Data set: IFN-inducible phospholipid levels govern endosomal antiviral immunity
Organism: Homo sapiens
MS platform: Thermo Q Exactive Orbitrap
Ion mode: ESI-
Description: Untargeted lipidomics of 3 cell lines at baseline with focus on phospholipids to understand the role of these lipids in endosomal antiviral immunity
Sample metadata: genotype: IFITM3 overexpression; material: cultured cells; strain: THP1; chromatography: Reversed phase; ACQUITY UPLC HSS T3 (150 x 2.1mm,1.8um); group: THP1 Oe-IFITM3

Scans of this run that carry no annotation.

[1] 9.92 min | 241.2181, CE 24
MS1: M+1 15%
241.2176 [100] 231.0476 [3] 61.9871 [17] 59.0126 [3]

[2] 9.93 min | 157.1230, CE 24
157.1228 [48] 139.0751 [2] 116.9276 [3] 115.9197 [100] 113.9252 [24] 113.0958 [5] 104.0226 [2] 100.9325 [28] 99.9244 [3] 98.9379 [6] 89.0228 [5] 81.9352 [2] 70.9923 [2] 60.0889 [2] 59.0123 [4] 57.9742 [5]

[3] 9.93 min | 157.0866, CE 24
157.0866 [17] 139.0753 [3] 119.9138 [2] 116.9272 [5] 115.9197 [100] 113.9252 [26] 113.0957 [5] 113.0595 [2] 111.0806 [2] 100.9324 [32] 98.9378 [6] 89.0232 [5] 59.0124 [8] 57.9742 [4]

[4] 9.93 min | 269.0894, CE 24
267.2333 [31] 237.8724 [15] 236.8680 [13] 189.0474 [14] 100.0283 [14] 59.0125 [100]

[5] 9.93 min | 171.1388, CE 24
171.1384 [100] 168.8356 [13] 154.9465 [15] 127.1118 [42] 127.0757 [17] 125.8916 [34] 89.0233 [20] 61.9869 [33] 59.0125 [14]

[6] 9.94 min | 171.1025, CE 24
171.1021 [100] 169.0868 [12] 168.9886 [18] 168.8354 [14] 127.1116 [35] 125.8916 [28] 125.0953 [11] 83.0237 [12] 71.0489 [14] 61.9870 [40]

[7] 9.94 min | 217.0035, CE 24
217.0028 [22] 215.0514 [18] 215.0101 [50] 174.9918 [41] 171.8847 [100] 170.8869 [30] 61.9870 [65] 59.0126 [78]

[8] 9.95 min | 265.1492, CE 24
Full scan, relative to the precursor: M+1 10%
265.1478 [100] 74.1865 [18] 66.3478 [19] 61.9870 [34]

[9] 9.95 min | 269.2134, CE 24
269.2136 [100] 267.2328 [20] 241.2136 [16] 59.0125 [69]

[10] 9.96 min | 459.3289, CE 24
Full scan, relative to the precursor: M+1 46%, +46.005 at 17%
459.3275 [100] 264.0463 [12] 224.9423 [13] 204.1504 [13] 166.0331 [12] 92.0743 [20] 65.0509 [12]

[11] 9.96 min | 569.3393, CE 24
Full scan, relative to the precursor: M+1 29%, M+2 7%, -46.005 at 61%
535.0998 [36] 391.2358 [100] 220.9758 [34] 174.9658 [28] 142.1204 [33] 92.0759 [34] 81.1149 [29]

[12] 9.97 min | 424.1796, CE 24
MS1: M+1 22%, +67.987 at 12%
391.1548 [24] 376.6645 [25] 340.2036 [31] 339.2009 [100] 143.9031 [25] 61.9871 [45]

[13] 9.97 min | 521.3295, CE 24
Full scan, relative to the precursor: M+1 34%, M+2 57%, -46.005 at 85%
475.3205 [100] 433.1378 [52] 426.6710 [50] 409.0549 [54] 302.7244 [50] 81.9796 [48] 61.9869 [53] 59.8937 [42] 59.8904 [42]

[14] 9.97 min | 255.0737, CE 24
253.2172 [100]

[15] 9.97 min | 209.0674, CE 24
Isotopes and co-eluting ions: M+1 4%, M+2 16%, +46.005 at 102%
209.0667 [100] 191.0571 [22] 183.1679 [19] 177.8596 [21] 161.9352 [17] 119.9617 [41] 107.9249 [25] 84.0956 [17] 76.9687 [47] 61.9870 [93] 50.0009 [14]

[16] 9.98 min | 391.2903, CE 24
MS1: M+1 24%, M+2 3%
331.2666 [2] 92.0747 [1] 61.9871 [1] 60.0158 [2] 59.0125 [100]

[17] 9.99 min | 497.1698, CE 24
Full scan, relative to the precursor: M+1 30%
497.1682 [100] 461.1424 [35] 183.0431 [30] 135.9848 [28] 92.8674 [27] 61.9870 [32]

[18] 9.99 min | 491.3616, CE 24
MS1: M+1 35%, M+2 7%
474.3040 [54] 301.9140 [53] 188.7733 [45] 115.0788 [48] 92.0745 [56] 88.0478 [45] 61.9869 [100] 59.0123 [50] 51.9672 [41]

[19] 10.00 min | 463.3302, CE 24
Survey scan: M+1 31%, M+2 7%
174.8005 [10] 146.9648 [13] 94.0906 [9] 92.0773 [11] 92.0725 [11] 70.9631 [8] 61.9871 [43] 59.0125 [100]

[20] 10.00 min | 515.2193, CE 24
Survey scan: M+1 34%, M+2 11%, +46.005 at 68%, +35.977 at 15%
391.2121 [23] 384.1199 [40] 383.1213 [100] 380.0129 [23] 360.2307 [26] 79.9642 [21] 61.9870 [47]

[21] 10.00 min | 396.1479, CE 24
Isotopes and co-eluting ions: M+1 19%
339.1977 [20] 312.1738 [24] 311.1690 [100] 61.9869 [51]

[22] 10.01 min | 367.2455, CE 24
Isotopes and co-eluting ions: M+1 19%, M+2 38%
206.8405 [52] 151.7800 [47] 136.3116 [52] 130.3483 [46] 98.9945 [48] 71.2674 [45] 61.9870 [100]

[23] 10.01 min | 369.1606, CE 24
311.1698 [82] 173.8992 [29] 115.1402 [29] 100.0707 [27] 99.0075 [35] 92.0748 [70] 83.0488 [100]

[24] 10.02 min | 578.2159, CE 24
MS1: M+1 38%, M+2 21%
270.7930 [23] 260.2917 [22] 246.7232 [20] 74.9054 [19] 67.0314 [17] 61.9870 [100] 56.0158 [17] 52.9819 [17] 52.0588 [19] 50.9434 [15]

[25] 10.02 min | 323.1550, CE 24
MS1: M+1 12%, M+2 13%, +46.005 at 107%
323.1570 [100] 255.2336 [86] 210.1868 [33] 76.9096 [30] 61.9870 [36]

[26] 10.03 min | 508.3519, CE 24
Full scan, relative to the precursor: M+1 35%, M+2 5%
472.1479 [11] 130.9706 [10] 75.1003 [9] 71.0335 [8] 61.9870 [100] 59.0124 [32]

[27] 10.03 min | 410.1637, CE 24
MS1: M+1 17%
361.3120 [17] 326.1883 [31] 325.1848 [100] 160.0710 [21] 91.0092 [21] 61.9869 [25]

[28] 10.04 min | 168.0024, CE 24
132.8668 [21] 83.0238 [100] 62.9872 [11] 61.9871 [93]

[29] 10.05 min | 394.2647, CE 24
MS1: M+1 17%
340.7682 [8] 326.1847 [9] 325.1846 [33] 323.2751 [9] 311.1696 [32] 110.9362 [7] 93.0247 [9] 92.0733 [14] 91.1014 [8] 61.9870 [47] 60.0158 [11] 59.0125 [100]

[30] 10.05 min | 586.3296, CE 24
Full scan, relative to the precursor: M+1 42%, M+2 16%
388.1783 [7] 366.8907 [8] 255.2329 [11] 216.9426 [8] 112.0131 [7] 61.9870 [100] 61.0611 [6]

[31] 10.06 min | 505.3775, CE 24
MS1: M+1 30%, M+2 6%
445.3542 [8] 339.2001 [7] 258.7838 [5] 184.9314 [4] 111.9808 [5] 92.0752 [5] 59.0125 [100]

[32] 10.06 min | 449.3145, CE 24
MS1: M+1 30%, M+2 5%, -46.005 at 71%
402.3298 [55] 385.9891 [50] 225.9375 [44] 120.8602 [38] 113.8836 [37] 109.8983 [34] 92.0737 [100] 55.9209 [31] 51.9364 [33]

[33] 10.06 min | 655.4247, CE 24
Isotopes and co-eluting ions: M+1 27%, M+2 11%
548.0359 [88] 437.2540 [86] 178.2086 [84] 95.1228 [69] 80.0909 [67] 63.9453 [66] 61.9871 [100] 54.0708 [64]

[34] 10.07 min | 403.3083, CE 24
403.3101 [49] 269.0344 [51] 92.0766 [57] 92.0714 [50] 61.9870 [100]

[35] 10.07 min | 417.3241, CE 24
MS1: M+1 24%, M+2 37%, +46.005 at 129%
407.2461 [11] 236.6444 [9] 213.6269 [10] 122.7341 [8] 122.2820 [9] 97.3712 [10] 74.1507 [9] 61.2180 [7] 59.0126 [100]

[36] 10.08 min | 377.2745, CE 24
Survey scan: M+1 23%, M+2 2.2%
130.2341 [79] 121.3217 [100] 53.4086 [80] 52.6700 [75]

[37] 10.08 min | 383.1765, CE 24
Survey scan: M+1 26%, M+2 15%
325.1863 [31] 323.1539 [31] 297.1534 [26] 265.0314 [12] 125.0955 [10] 61.9871 [13] 59.0126 [100]

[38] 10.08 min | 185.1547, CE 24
185.1538 [100] 144.8741 [13] 141.0912 [15] 135.9439 [12] 116.9279 [19] 115.9195 [43] 83.8743 [12] 83.0237 [20] 61.9868 [22] 59.0124 [22]

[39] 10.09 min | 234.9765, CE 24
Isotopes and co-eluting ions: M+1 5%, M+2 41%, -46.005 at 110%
233.1559 [8] 207.9524 [6] 191.9842 [6] 146.1611 [4] 134.1204 [4] 61.9870 [5] 59.0125 [100]

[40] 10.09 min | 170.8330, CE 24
170.8329 [100] 168.9893 [13] 168.8359 [32] 134.8648 [15] 130.0865 [11] 128.8620 [9] 127.1120 [27] 125.8915 [31] 102.9563 [8] 89.0236 [11] 61.9870 [15] 59.0126 [15] 53.0111 [8]

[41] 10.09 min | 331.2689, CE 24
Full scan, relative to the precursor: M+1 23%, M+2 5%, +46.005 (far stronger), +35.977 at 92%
331.2684 [100] 291.2596 [17] 112.9845 [19] 53.9334 [13]

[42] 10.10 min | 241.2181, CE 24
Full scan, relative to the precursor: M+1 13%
241.2176 [100] 233.2428 [4] 197.1550 [3] 152.1440 [3] 138.9696 [4] 61.9871 [18] 59.0124 [4]

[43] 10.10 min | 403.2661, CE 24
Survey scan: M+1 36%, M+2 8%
403.2645 [100] 294.0233 [8] 269.0348 [10] 146.9647 [12] 92.0722 [22] 89.1156 [9] 88.9231 [8] 66.9797 [8] 61.9870 [12]

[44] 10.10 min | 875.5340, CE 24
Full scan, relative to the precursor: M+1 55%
875.5227 [81] 768.8335 [67] 558.5954 [60] 535.2443 [66] 252.8933 [53] 241.0100 [100] 132.1684 [51]

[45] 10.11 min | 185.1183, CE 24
185.1182 [100] 183.1386 [27] 141.1280 [38] 141.0908 [33] 116.9271 [35] 115.9198 [86] 100.9330 [37] 61.9870 [44] 61.9757 [20] 59.0123 [30]

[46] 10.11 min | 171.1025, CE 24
171.1021 [100] 169.1236 [10] 168.9883 [21] 168.8361 [17] 164.9604 [10] 127.1118 [21] 125.8911 [24] 109.0638 [9] 92.0730 [18] 90.1063 [8] 89.0229 [18] 74.9865 [9] 74.9827 [9] 71.0488 [10] 61.9870 [19] 59.0124 [14]

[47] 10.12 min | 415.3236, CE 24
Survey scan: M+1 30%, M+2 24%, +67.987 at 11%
415.3226 [100] 288.3902 [12] 162.5169 [10] 105.7369 [9] 95.3967 [10] 61.9872 [9] 60.1864 [7] 57.5687 [7]

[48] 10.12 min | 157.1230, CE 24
157.1227 [38] 155.1067 [2] 143.0929 [2] 127.1451 [2] 126.9025 [2] 116.9276 [6] 115.9197 [100] 113.9252 [27] 113.0962 [4] 100.9325 [28] 99.9246 [2] 98.9378 [7] 89.0231 [4] 78.0130 [2] 59.0124 [6] 57.9744 [4]

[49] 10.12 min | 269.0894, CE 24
267.2332 [38] 67.0756 [13] 59.0126 [100]

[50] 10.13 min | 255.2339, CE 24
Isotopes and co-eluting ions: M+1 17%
255.2335 [100] 253.2172 [1]

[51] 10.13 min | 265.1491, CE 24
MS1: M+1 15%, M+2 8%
265.1483 [100] 215.0438 [17] 209.1332 [17] 142.9935 [17] 102.0402 [16] 61.9868 [23] 51.0774 [14]
